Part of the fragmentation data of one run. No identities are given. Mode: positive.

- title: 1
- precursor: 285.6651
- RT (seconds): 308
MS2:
* 81.067 -> 11
* 85.064 -> 5
* 95.083 -> 5
* 135.115 -> 5
* 157.102 -> 6
* 159.119 -> 6
* 171.082 -> 5
* 177.135 -> 7
* 200.116 -> 7
* 214.152 -> 5
* 215.119 -> 21
* 216.121 -> 7
* 224.125 -> 58
* 225.132 -> 7
* 233.128 -> 59
* 234.132 -> 6
* 242.136 -> 71
* 243.135 -> 7
* 245.145 -> 7
* 251.141 -> 57
* 251.801 -> 5
* 252.093 -> 5
* 252.139 -> 7
* 254.144 -> 22
* 260.145 -> 96
* 261.152 -> 11
* 262.144 -> 5
* 263.151 -> 53
* 264.185 -> 6
* 265.153 -> 10
* 269.119 -> 5
* 272.156 -> 100
* 272.195 -> 6
* 273.157 -> 8
* 274.155 -> 31
* 283.159 -> 22

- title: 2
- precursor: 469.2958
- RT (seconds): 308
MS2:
* 81.066 -> 21
* 145.098 -> 10
* 147.114 -> 7
* 159.116 -> 8
* 161.134 -> 10
* 337.256 -> 8
* 355.263 -> 63
* 373.273 -> 25
* 392.243 -> 14
* 393.213 -> 7
* 399.219 -> 9
* 401.252 -> 15
* 401.757 -> 10
* 410.257 -> 31
* 410.758 -> 16
* 411.223 -> 41
* 412.224 -> 7
* 419.265 -> 57
* 419.767 -> 22
* 428.267 -> 23
* 428.765 -> 17
* 429.232 -> 47
* 430.228 -> 20
* 431.276 -> 11
* 437.281 -> 17
* 438.273 -> 7
* 446.279 -> 43
* 446.785 -> 10
* 447.242 -> 100
* 448.249 -> 29
* 448.779 -> 17
* 449.281 -> 9
* 457.788 -> 63
* 458.286 -> 19
* 465.253 -> 63
* 466.257 -> 26

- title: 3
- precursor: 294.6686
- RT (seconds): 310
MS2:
* 113.963 -> 46
* 121.062 -> 35
* 121.099 -> 36
* 125.022 -> 41
* 131.972 -> 70
* 139.109 -> 33
* 139.881 -> 52
* 139.998 -> 35
* 154.988 -> 31
* 169.110 -> 38
* 177.082 -> 43
* 179.061 -> 43
* 187.076 -> 38
* 194.033 -> 37
* 199.092 -> 32
* 201.017 -> 41
* 214.097 -> 100
* 223.019 -> 36
* 224.130 -> 73
* 225.159 -> 36
* 234.841 -> 44
* 235.117 -> 49
* 235.236 -> 40
* 236.122 -> 38
* 241.113 -> 36
* 244.122 -> 51
* 254.994 -> 32
* 261.162 -> 54
* 266.122 -> 48
* 273.158 -> 32
* 275.132 -> 47
* 278.217 -> 58
* 282.125 -> 33
* 282.849 -> 37
* 286.164 -> 41
* 293.165 -> 80

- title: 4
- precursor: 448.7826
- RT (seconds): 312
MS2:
* 147.116 -> 11
* 159.115 -> 10
* 161.130 -> 11
* 173.130 -> 12
* 183.117 -> 11
* 185.129 -> 11
* 317.226 -> 9
* 319.246 -> 10
* 337.249 -> 12
* 338.257 -> 9
* 353.241 -> 12
* 355.259 -> 54
* 356.259 -> 21
* 371.246 -> 16
* 373.272 -> 23
* 374.276 -> 10
* 391.289 -> 26
* 392.249 -> 33
* 393.210 -> 11
* 409.241 -> 14
* 410.255 -> 28
* 410.762 -> 17
* 411.216 -> 34
* 413.308 -> 10
* 418.257 -> 14
* 419.273 -> 41
* 420.255 -> 10
* 427.760 -> 11
* 428.264 -> 30
* 429.229 -> 37
* 437.276 -> 63
* 437.776 -> 22
* 438.282 -> 10
* 445.229 -> 21
* 446.171 -> 9
* 447.239 -> 100

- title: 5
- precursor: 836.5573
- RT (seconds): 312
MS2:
* 159.117 -> 5
* 161.132 -> 4
* 337.251 -> 3
* 353.245 -> 7
* 354.252 -> 3
* 355.263 -> 45
* 356.263 -> 10
* 357.271 -> 3
* 373.274 -> 29
* 374.277 -> 11
* 389.267 -> 3
* 411.223 -> 4
* 424.305 -> 4
* 426.321 -> 4
* 429.232 -> 13
* 429.256 -> 12
* 430.231 -> 4
* 431.277 -> 100
* 432.233 -> 3
* 432.281 -> 18
* 447.244 -> 24
* 448.246 -> 4
* 463.241 -> 3
* 465.252 -> 23
* 466.255 -> 6
* 481.248 -> 3
* 614.915 -> 3
* 631.399 -> 5
* 631.908 -> 8
* 632.413 -> 27
* 632.914 -> 17
* 633.413 -> 8
* 633.920 -> 3
* 819.502 -> 8
* 820.519 -> 3
* 836.556 -> 36

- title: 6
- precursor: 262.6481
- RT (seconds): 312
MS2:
* 93.068 -> 9
* 95.082 -> 10
* 105.070 -> 10
* 107.084 -> 14
* 120.086 -> 11
* 123.076 -> 11
* 149.057 -> 9
* 149.129 -> 9
* 167.021 -> 12
* 170.078 -> 10
* 171.106 -> 10
* 175.087 -> 15
* 177.128 -> 10
* 178.078 -> 11
* 190.096 -> 11
* 191.082 -> 9
* 196.104 -> 16
* 200.115 -> 10
* 201.123 -> 15
* 205.098 -> 18
* 206.115 -> 43
* 213.062 -> 12
* 214.113 -> 11
* 215.122 -> 18
* 216.083 -> 14
* 222.057 -> 13
* 223.119 -> 26
* 224.125 -> 32
* 225.130 -> 14
* 226.109 -> 9
* 232.122 -> 89
* 236.060 -> 9
* 241.128 -> 100
* 242.142 -> 11
* 250.134 -> 41
* 261.130 -> 14

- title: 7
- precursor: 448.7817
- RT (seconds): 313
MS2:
* 147.122 -> 13
* 159.108 -> 13
* 193.119 -> 14
* 207.135 -> 20
* 209.128 -> 25
* 211.263 -> 15
* 241.157 -> 14
* 242.166 -> 13
* 335.238 -> 16
* 353.250 -> 68
* 355.262 -> 90
* 356.268 -> 23
* 373.271 -> 68
* 374.279 -> 29
* 389.267 -> 34
* 391.284 -> 18
* 400.763 -> 16
* 409.249 -> 69
* 409.761 -> 26
* 410.278 -> 23
* 411.213 -> 36
* 412.227 -> 19
* 418.261 -> 13
* 418.756 -> 23
* 419.252 -> 28
* 427.223 -> 46
* 427.266 -> 59
* 427.761 -> 100
* 428.263 -> 23
* 429.234 -> 55
* 430.230 -> 16
* 437.273 -> 69
* 437.776 -> 24
* 445.226 -> 61
* 446.250 -> 20
* 447.240 -> 76

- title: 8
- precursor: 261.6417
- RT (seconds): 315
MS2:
* 95.087 -> 4
* 97.964 -> 5
* 119.084 -> 5
* 131.001 -> 7
* 147.111 -> 7
* 155.086 -> 7
* 160.126 -> 5
* 161.102 -> 5
* 169.066 -> 10
* 170.105 -> 5
* 172.980 -> 9
* 184.095 -> 13
* 188.980 -> 4
* 195.034 -> 5
* 195.064 -> 4
* 197.129 -> 4
* 198.127 -> 11
* 205.108 -> 11
* 211.118 -> 4
* 213.092 -> 5
* 214.110 -> 16
* 222.046 -> 4
* 222.095 -> 13
* 222.754 -> 4
* 223.116 -> 21
* 232.116 -> 26
* 233.119 -> 5
* 239.180 -> 4
* 241.127 -> 100
* 247.991 -> 6
* 250.132 -> 27
* 258.189 -> 5
* 259.141 -> 8

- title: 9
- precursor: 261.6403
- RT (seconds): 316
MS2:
* 81.871 -> 8
* 86.091 -> 7
* 88.981 -> 6
* 109.101 -> 8
* 149.012 -> 8
* 151.076 -> 13
* 175.031 -> 9
* 177.001 -> 7
* 181.061 -> 9
* 184.083 -> 9
* 185.064 -> 8
* 196.098 -> 9
* 197.128 -> 7
* 198.003 -> 11
* 199.064 -> 7
* 201.095 -> 7
* 205.107 -> 9
* 219.950 -> 9
* 223.118 -> 29
* 225.027 -> 8
* 229.100 -> 8
* 232.084 -> 8
* 232.120 -> 55
* 233.072 -> 7
* 239.104 -> 7
* 241.128 -> 100
* 250.132 -> 27

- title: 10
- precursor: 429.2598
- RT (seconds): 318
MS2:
* 121.100 -> 17
* 133.101 -> 27
* 136.111 -> 18
* 137.061 -> 21
* 145.102 -> 20
* 157.104 -> 23
* 161.129 -> 17
* 162.137 -> 15
* 164.027 -> 15
* 186.982 -> 22
* 219.137 -> 20
* 239.186 -> 19
* 255.180 -> 18
* 257.193 -> 15
* 291.117 -> 16
* 299.226 -> 18
* 319.239 -> 31
* 325.249 -> 20
* 334.225 -> 26
* 355.256 -> 53
* 356.269 -> 50
* 365.758 -> 17
* 373.273 -> 54
* 374.279 -> 46
* 379.748 -> 16
* 383.297 -> 21
* 389.265 -> 28
* 390.278 -> 27
* 393.276 -> 22
* 398.754 -> 22
* 410.763 -> 15
* 413.305 -> 53
* 418.190 -> 19
* 423.736 -> 20
* 427.254 -> 34
* 429.254 -> 100

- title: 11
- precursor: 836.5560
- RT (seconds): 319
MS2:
* 159.114 -> 3
* 181.121 -> 2
* 337.252 -> 3
* 338.259 -> 1
* 353.243 -> 3
* 355.264 -> 10
* 356.267 -> 3
* 371.259 -> 3
* 373.273 -> 5
* 374.282 -> 2
* 389.269 -> 9
* 390.270 -> 4
* 391.283 -> 4
* 407.279 -> 5
* 411.223 -> 3
* 419.262 -> 1
* 425.285 -> 4
* 426.323 -> 4
* 427.322 -> 2
* 429.234 -> 9
* 430.232 -> 1
* 430.256 -> 1
* 431.277 -> 100
* 432.282 -> 21
* 433.285 -> 2
* 447.243 -> 13
* 448.245 -> 3
* 449.287 -> 2
* 465.253 -> 3
* 631.900 -> 1
* 632.414 -> 55
* 632.915 -> 45
* 633.415 -> 16
* 633.917 -> 6
* 634.412 -> 3
* 836.553 -> 8

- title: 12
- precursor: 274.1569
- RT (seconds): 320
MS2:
* 83.082 -> 12
* 93.069 -> 12
* 120.092 -> 15
* 130.043 -> 17
* 130.072 -> 14
* 135.113 -> 14
* 146.106 -> 17
* 158.083 -> 12
* 164.076 -> 16
* 183.085 -> 27
* 185.093 -> 19
* 191.101 -> 14
* 195.136 -> 18
* 196.091 -> 32
* 199.091 -> 14
* 209.070 -> 19
* 209.117 -> 27
* 215.123 -> 37
* 215.162 -> 13
* 223.086 -> 15
* 224.126 -> 100
* 225.120 -> 14
* 233.132 -> 36
* 242.138 -> 23
* 244.150 -> 17
* 259.101 -> 15
* 261.146 -> 18
* 262.133 -> 14
* 262.740 -> 16
* 263.148 -> 97
* 264.129 -> 13
* 265.152 -> 14
* 267.054 -> 13
* 272.155 -> 32

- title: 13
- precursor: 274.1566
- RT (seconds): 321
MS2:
* 85.063 -> 25
* 99.116 -> 30
* 113.961 -> 40
* 126.086 -> 18
* 133.099 -> 23
* 146.110 -> 20
* 157.080 -> 19
* 160.116 -> 19
* 166.023 -> 19
* 171.975 -> 20
* 178.061 -> 22
* 179.079 -> 27
* 185.101 -> 24
* 191.077 -> 21
* 193.018 -> 22
* 193.889 -> 25
* 206.119 -> 22
* 215.119 -> 51
* 224.129 -> 98
* 226.274 -> 26
* 232.122 -> 19
* 233.133 -> 100
* 236.132 -> 21
* 242.136 -> 35
* 245.133 -> 25
* 250.120 -> 21
* 253.875 -> 21
* 256.160 -> 21
* 260.155 -> 19
* 263.153 -> 53
* 265.060 -> 19
* 265.199 -> 19
* 267.210 -> 19
* 268.725 -> 19
* 272.155 -> 83
* 274.159 -> 45

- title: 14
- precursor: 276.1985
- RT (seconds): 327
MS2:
* 83.083 -> 28
* 91.052 -> 5
* 115.072 -> 9
* 119.079 -> 14
* 121.102 -> 24
* 125.091 -> 16
* 131.086 -> 8
* 140.003 -> 7
* 145.048 -> 7
* 149.002 -> 8
* 162.088 -> 10
* 163.150 -> 14
* 169.145 -> 6
* 181.159 -> 18
* 187.029 -> 7
* 199.143 -> 8
* 201.252 -> 6
* 213.159 -> 9
* 213.919 -> 6
* 221.187 -> 6
* 224.122 -> 5
* 236.100 -> 8
* 241.125 -> 10
* 242.066 -> 8
* 254.135 -> 7
* 259.121 -> 9
* 259.170 -> 100
* 260.172 -> 16
* 261.215 -> 9
* 261.725 -> 10
* 263.147 -> 7
* 265.073 -> 8
* 269.102 -> 10
* 271.182 -> 9
* 272.146 -> 7
* 276.197 -> 48

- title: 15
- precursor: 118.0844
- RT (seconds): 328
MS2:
* 89.011 -> 11
* 114.028 -> 6
* 118.085 -> 100

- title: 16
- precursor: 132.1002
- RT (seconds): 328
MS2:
* 86.095 -> 100
* 86.971 -> 5
* 88.010 -> 6
* 113.961 -> 17
* 121.964 -> 4
* 132.101 -> 43

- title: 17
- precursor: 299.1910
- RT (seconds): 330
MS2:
* 79.051 -> 9
* 81.067 -> 17
* 93.067 -> 9
* 95.083 -> 10
* 110.069 -> 28
* 111.115 -> 8
* 115.088 -> 12
* 120.055 -> 7
* 121.102 -> 11
* 123.078 -> 10
* 124.067 -> 35
* 136.060 -> 8
* 139.110 -> 8
* 147.069 -> 37
* 153.044 -> 12
* 156.076 -> 8
* 159.114 -> 8
* 187.085 -> 8
* 188.147 -> 11
* 217.051 -> 7
* 232.123 -> 12
* 235.144 -> 8
* 245.127 -> 12
* 246.131 -> 11
* 258.256 -> 13
* 262.083 -> 9
* 263.119 -> 10
* 263.246 -> 7
* 275.071 -> 9
* 275.271 -> 11
* 283.175 -> 26
* 283.258 -> 7
* 284.209 -> 10
* 290.202 -> 12
* 291.177 -> 10
* 299.189 -> 100

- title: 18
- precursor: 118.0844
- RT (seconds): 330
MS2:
* 92.015 -> 15
* 100.106 -> 5
* 105.976 -> 9
* 118.084 -> 100

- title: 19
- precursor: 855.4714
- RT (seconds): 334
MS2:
* 136.076 -> 19
* 147.111 -> 9
* 173.126 -> 12
* 186.132 -> 10
* 201.125 -> 12
* 215.138 -> 13
* 217.136 -> 39
* 237.125 -> 13
* 245.139 -> 13
* 247.108 -> 50
* 248.115 -> 13
* 265.122 -> 16
* 279.227 -> 13
* 296.015 -> 10
* 316.179 -> 9
* 321.152 -> 9
* 357.175 -> 9
* 358.213 -> 14
* 360.190 -> 45
* 361.194 -> 17
* 419.222 -> 10
* 444.223 -> 20
* 445.227 -> 11
* 446.248 -> 13
* 448.279 -> 11
* 456.324 -> 9
* 468.222 -> 17
* 491.288 -> 11
* 567.267 -> 9
* 582.872 -> 11
* 610.828 -> 11
* 759.201 -> 9
* 783.425 -> 9
* 834.473 -> 9
* 852.480 -> 9
* 855.472 -> 100

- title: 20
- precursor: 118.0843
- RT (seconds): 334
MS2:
* 74.950 -> 12
* 107.019 -> 20
* 118.085 -> 100

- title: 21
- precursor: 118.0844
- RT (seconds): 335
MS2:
* 100.079 -> 12
* 118.085 -> 100

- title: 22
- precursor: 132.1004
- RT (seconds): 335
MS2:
* 86.094 -> 85
* 87.947 -> 7
* 90.899 -> 7
* 98.968 -> 12
* 113.962 -> 10
* 132.100 -> 100

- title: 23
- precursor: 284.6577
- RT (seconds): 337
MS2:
* 85.062 -> 13
* 109.097 -> 15
* 116.137 -> 15
* 119.079 -> 14
* 130.966 -> 18
* 135.037 -> 13
* 147.058 -> 15
* 161.132 -> 16
* 171.061 -> 16
* 173.096 -> 12
* 181.105 -> 16
* 184.082 -> 12
* 187.097 -> 16
* 193.044 -> 15
* 201.103 -> 15
* 203.192 -> 15
* 205.061 -> 14
* 205.119 -> 20
* 208.112 -> 16
* 214.112 -> 53
* 223.116 -> 100
* 227.120 -> 13
* 232.122 -> 86
* 233.124 -> 16
* 237.080 -> 12
* 241.127 -> 71
* 244.136 -> 12
* 250.136 -> 12
* 253.140 -> 68
* 257.094 -> 24
* 262.143 -> 28
* 271.138 -> 12
* 273.138 -> 16
* 275.089 -> 14

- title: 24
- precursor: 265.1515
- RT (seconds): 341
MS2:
* 81.067 -> 7
* 107.084 -> 5
* 119.084 -> 4
* 128.061 -> 5
* 137.050 -> 6
* 165.085 -> 6
* 169.067 -> 6
* 170.085 -> 4
* 173.132 -> 5
* 175.088 -> 6
* 177.089 -> 5
* 181.049 -> 8
* 183.083 -> 7
* 185.043 -> 5
* 193.098 -> 5
* 197.106 -> 9
* 199.093 -> 4
* 203.105 -> 5
* 206.113 -> 19
* 215.065 -> 5
* 215.118 -> 30
* 217.074 -> 5
* 224.125 -> 81
* 233.130 -> 78
* 234.125 -> 4
* 236.135 -> 6
* 239.178 -> 9
* 241.126 -> 6
* 242.135 -> 100
* 243.140 -> 10
* 245.140 -> 13
* 251.142 -> 14
* 254.144 -> 62
* 256.141 -> 5
* 263.150 -> 18
* 265.154 -> 6

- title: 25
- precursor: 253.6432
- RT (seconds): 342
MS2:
* 81.066 -> 16
* 97.098 -> 13
* 105.069 -> 21
* 107.095 -> 15
* 124.089 -> 27
* 131.968 -> 13
* 155.030 -> 19
* 157.121 -> 15
* 159.114 -> 16
* 160.122 -> 17
* 173.962 -> 15
* 177.040 -> 13
* 180.046 -> 17
* 186.072 -> 14
* 189.086 -> 25
* 198.069 -> 15
* 200.008 -> 12
* 203.100 -> 15
* 206.044 -> 13
* 206.121 -> 16
* 206.832 -> 20
* 208.075 -> 13
* 215.125 -> 14
* 218.081 -> 13
* 224.121 -> 100
* 225.131 -> 13
* 227.974 -> 16
* 231.029 -> 13
* 233.131 -> 49
* 235.113 -> 13
* 238.123 -> 16
* 240.054 -> 14
* 242.020 -> 16
* 242.138 -> 52
* 243.126 -> 23
* 251.140 -> 27

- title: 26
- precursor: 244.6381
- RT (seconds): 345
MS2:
* 91.052 -> 5
* 95.080 -> 6
* 105.068 -> 3
* 121.098 -> 3
* 147.113 -> 8
* 154.040 -> 4
* 159.116 -> 4
* 164.078 -> 4
* 165.076 -> 3
* 167.069 -> 3
* 170.078 -> 15
* 170.107 -> 3
* 177.083 -> 6
* 181.088 -> 7
* 186.019 -> 3
* 186.144 -> 3
* 190.092 -> 3
* 192.092 -> 4
* 193.036 -> 5
* 194.077 -> 4
* 196.091 -> 6
* 202.077 -> 4
* 203.054 -> 4
* 206.114 -> 16
* 215.121 -> 20
* 224.122 -> 61
* 224.271 -> 4
* 226.118 -> 3
* 227.090 -> 3
* 233.131 -> 97
* 242.092 -> 4
* 242.135 -> 100
* 243.128 -> 4

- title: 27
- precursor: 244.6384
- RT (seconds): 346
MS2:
* 107.085 -> 5
* 144.089 -> 5
* 145.096 -> 3
* 146.110 -> 3
* 152.069 -> 6
* 159.116 -> 3
* 161.089 -> 4
* 168.082 -> 5
* 170.077 -> 4
* 173.136 -> 4
* 175.034 -> 6
* 177.089 -> 6
* 185.045 -> 3
* 185.090 -> 4
* 191.099 -> 4
* 196.086 -> 3
* 215.121 -> 5
* 218.085 -> 3
* 224.093 -> 4
* 224.124 -> 55
* 224.791 -> 5
* 225.129 -> 4
* 233.131 -> 92
* 234.133 -> 7
* 236.131 -> 4
* 239.777 -> 5
* 242.134 -> 100

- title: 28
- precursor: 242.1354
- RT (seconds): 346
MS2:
* 79.046 -> 12
* 89.055 -> 11
* 130.061 -> 10
* 160.118 -> 7
* 171.028 -> 7
* 177.005 -> 10
* 183.093 -> 14
* 187.047 -> 15
* 196.091 -> 19
* 199.152 -> 7
* 201.037 -> 11
* 203.059 -> 6
* 209.049 -> 10
* 215.116 -> 11
* 217.100 -> 10
* 224.123 -> 27
* 224.791 -> 9
* 230.161 -> 10
* 233.130 -> 100
* 242.137 -> 77

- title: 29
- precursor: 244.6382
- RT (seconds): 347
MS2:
* 81.064 -> 13
* 91.924 -> 13
* 104.099 -> 8
* 105.079 -> 8
* 107.085 -> 13
* 116.951 -> 10
* 121.037 -> 16
* 135.111 -> 13
* 147.112 -> 9
* 167.021 -> 14
* 176.951 -> 8
* 177.085 -> 16
* 180.077 -> 12
* 183.118 -> 13
* 193.039 -> 13
* 196.094 -> 9
* 197.105 -> 11
* 198.111 -> 13
* 203.126 -> 14
* 204.106 -> 10
* 206.117 -> 19
* 215.122 -> 49
* 218.982 -> 8
* 223.980 -> 13
* 224.127 -> 62
* 225.128 -> 14
* 233.099 -> 18
* 233.131 -> 87
* 234.132 -> 9
* 239.182 -> 11
* 242.137 -> 100
* 243.020 -> 14

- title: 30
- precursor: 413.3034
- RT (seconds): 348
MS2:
* 81.070 -> 20
* 107.084 -> 12
* 123.120 -> 13
* 147.117 -> 12
* 161.131 -> 30
* 163.146 -> 21
* 175.148 -> 14
* 177.161 -> 19
* 201.091 -> 13
* 201.164 -> 18
* 213.102 -> 14
* 213.166 -> 12
* 215.180 -> 16
* 227.185 -> 14
* 230.123 -> 15
* 235.191 -> 19
* 251.167 -> 16
* 254.195 -> 13
* 283.207 -> 30
* 301.215 -> 24
* 305.162 -> 17
* 305.206 -> 17
* 320.197 -> 12
* 325.391 -> 15
* 331.221 -> 17
* 336.663 -> 15
* 339.228 -> 21
* 339.272 -> 13
* 357.285 -> 31
* 373.280 -> 14
* 374.283 -> 12
* 375.279 -> 22
* 395.294 -> 24
* 396.297 -> 16
* 411.234 -> 15
* 413.301 -> 100

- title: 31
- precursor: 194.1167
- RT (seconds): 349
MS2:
* 120.109 -> 12
* 134.994 -> 11
* 135.042 -> 45
* 136.046 -> 7
* 144.954 -> 12
* 151.097 -> 12
* 182.068 -> 15
* 188.990 -> 7
* 194.115 -> 100

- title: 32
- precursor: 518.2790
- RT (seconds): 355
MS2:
* 111.117 -> 7
* 124.038 -> 11
* 142.940 -> 7
* 213.253 -> 7
* 215.194 -> 8
* 343.089 -> 9
* 352.948 -> 8
* 353.203 -> 9
* 353.414 -> 7
* 357.277 -> 10
* 365.115 -> 6
* 395.222 -> 23
* 396.230 -> 8
* 397.246 -> 7
* 399.323 -> 8
* 413.237 -> 48
* 414.238 -> 32
* 431.245 -> 61
* 432.252 -> 27
* 432.676 -> 7
* 449.260 -> 100
* 450.267 -> 52
* 451.806 -> 6
* 467.268 -> 93
* 468.272 -> 24
* 469.279 -> 7
* 470.293 -> 6
* 477.252 -> 35
* 485.276 -> 8
* 495.264 -> 86
* 496.270 -> 16
* 501.230 -> 10
* 507.502 -> 31
* 509.280 -> 9
* 515.279 -> 6
* 516.339 -> 11

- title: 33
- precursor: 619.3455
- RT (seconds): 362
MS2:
* 148.073 -> 8
* 157.091 -> 7
* 180.098 -> 12
* 195.136 -> 8
* 200.995 -> 8
* 202.084 -> 42
* 209.152 -> 10
* 210.033 -> 7
* 307.193 -> 7
* 313.157 -> 15
* 315.166 -> 89
* 316.170 -> 17
* 325.133 -> 10
* 327.169 -> 17
* 329.245 -> 8
* 357.278 -> 10
* 358.285 -> 8
* 390.204 -> 10
* 398.218 -> 8
* 408.075 -> 8
* 411.234 -> 8
* 419.210 -> 9
* 435.176 -> 11
* 435.229 -> 7
* 449.255 -> 9
* 453.263 -> 8
* 463.261 -> 7
* 496.378 -> 8
* 502.205 -> 8
* 513.348 -> 9
* 525.234 -> 9
* 570.256 -> 7
* 571.224 -> 9
* 617.258 -> 8
* 617.336 -> 26
* 619.352 -> 100

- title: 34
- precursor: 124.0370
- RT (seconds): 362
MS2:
* 84.041 -> 5
* 113.961 -> 8
* 124.038 -> 100

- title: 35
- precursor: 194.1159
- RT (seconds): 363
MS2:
* 134.966 -> 4
* 135.041 -> 15
* 146.972 -> 5
* 147.028 -> 12
* 148.986 -> 7
* 149.010 -> 6
* 152.942 -> 4
* 158.016 -> 9
* 159.001 -> 5
* 194.116 -> 100

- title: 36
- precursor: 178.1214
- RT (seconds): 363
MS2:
* 120.054 -> 10
* 130.999 -> 21
* 146.162 -> 8
* 149.011 -> 17
* 153.940 -> 9
* 155.027 -> 6
* 155.972 -> 8
* 166.999 -> 12
* 167.020 -> 5
* 178.121 -> 100

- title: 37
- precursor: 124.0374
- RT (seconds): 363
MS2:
* 80.044 -> 3
* 81.932 -> 3
* 124.038 -> 100

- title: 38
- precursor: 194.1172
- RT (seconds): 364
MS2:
* 99.986 -> 8
* 100.989 -> 10
* 130.996 -> 8
* 133.105 -> 8
* 135.043 -> 47
* 140.999 -> 5
* 148.078 -> 10
* 152.082 -> 6
* 164.985 -> 4
* 168.936 -> 11
* 171.991 -> 9
* 177.017 -> 10
* 194.120 -> 100

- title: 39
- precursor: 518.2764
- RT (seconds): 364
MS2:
* 86.095 -> 13
* 171.114 -> 8
* 179.137 -> 8
* 200.153 -> 8
* 201.091 -> 8
* 267.987 -> 8
* 295.119 -> 8
* 325.205 -> 8
* 329.158 -> 10
* 393.166 -> 8
* 395.226 -> 12
* 413.234 -> 52
* 431.248 -> 35
* 432.247 -> 11
* 447.247 -> 9
* 448.241 -> 12
* 449.262 -> 66
* 450.235 -> 9
* 450.268 -> 10
* 465.257 -> 30
* 467.269 -> 57
* 468.258 -> 10
* 474.813 -> 9
* 482.246 -> 8
* 493.287 -> 8
* 494.237 -> 8
* 495.264 -> 100
* 496.265 -> 24
* 500.300 -> 8
* 501.227 -> 9
* 504.989 -> 8
* 507.304 -> 8
* 507.507 -> 24
* 509.786 -> 9
* 515.345 -> 9
* 516.280 -> 10

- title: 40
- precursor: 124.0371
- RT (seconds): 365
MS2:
* 84.956 -> 8
* 90.944 -> 4
* 101.943 -> 3
* 109.024 -> 6
* 122.017 -> 5
* 124.038 -> 100

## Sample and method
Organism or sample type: Mus musculus
Instrument: maXis
Study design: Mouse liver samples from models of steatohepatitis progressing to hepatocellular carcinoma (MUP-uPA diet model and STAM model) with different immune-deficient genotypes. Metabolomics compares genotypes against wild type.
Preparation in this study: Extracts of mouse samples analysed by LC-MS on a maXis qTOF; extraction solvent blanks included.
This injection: genotype: Iga knockout; model: MUP-uPA
Data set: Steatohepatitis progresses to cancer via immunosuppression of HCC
